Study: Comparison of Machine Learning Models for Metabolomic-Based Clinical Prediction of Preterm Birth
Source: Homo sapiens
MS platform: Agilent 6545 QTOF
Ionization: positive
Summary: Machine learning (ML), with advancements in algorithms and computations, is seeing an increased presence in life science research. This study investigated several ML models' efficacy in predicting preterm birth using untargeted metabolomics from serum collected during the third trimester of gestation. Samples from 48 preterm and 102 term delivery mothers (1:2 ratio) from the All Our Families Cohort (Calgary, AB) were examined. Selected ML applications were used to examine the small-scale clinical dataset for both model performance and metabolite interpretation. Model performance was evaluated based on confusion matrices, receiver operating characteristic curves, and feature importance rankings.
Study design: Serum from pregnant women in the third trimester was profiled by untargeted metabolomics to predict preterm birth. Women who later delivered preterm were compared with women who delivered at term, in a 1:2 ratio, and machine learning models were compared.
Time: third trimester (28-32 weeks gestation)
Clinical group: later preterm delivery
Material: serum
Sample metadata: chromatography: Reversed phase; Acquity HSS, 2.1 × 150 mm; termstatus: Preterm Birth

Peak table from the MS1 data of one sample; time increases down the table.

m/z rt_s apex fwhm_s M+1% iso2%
818.959 584 8.8e2 3 62 -
813.986 584 3.9e3 4 91 -
560.297 584 1.9e3 4 42 -
825.985 584 1.3e3 5 87 -
558.793 584 1.0e3 5 - -
811.537 585 4.8e3 9 - -
563.374 585 1.8e3 4 32 -
299.632 585 1.1e3 5 25 -
255.192 585 3.5e3 7 14 -
514.393 585 9.7e2 5 32 -
634.307 585 1.3e3 5 32 -
628.294 585 8.9e2 6 35 -
519.348 586 2.7e3 4 - -
300.633 586 1.6e3 6 45 -
812.540 586 1.6e3 10 23 -
576.386 586 1.4e3 17 - -
806.581 586 1.4e3 11 - -
972.576 586 4.8e3 3 46 11
448.289 586 2.5e3 4 28 -
996.575 586 1.4e3 2 51 -
475.322 586 4.0e3 4 27 -
431.296 587 7.1e3 4 18 -
470.367 587 1.4e3 4 28 -
426.340 587 1.4e3 4 22 -
579.365 587 1.0e3 17 - -
382.315 587 9.1e2 4 - -
575.884 587 2.5e3 15 - -
236.221 587 1.7e3 4 - -
692.957 587 9.9e2 11 - -
553.871 588 4.0e3 11 - -
556.349 588 6.4e3 11 56 -
219.195 588 3.9e3 4 14 -
314.340 588 1.3e3 10 - -
327.212 588 1.1e3 4 - -
140.068 588 3.1e3 4 - -
534.365 588 3.1e3 5 - -
353.229 588 9.5e2 4 - -
414.785 589 3.1e3 10 42 -
149.023 589 1.3e3 4 - -
695.435 589 1.2e3 13 - -
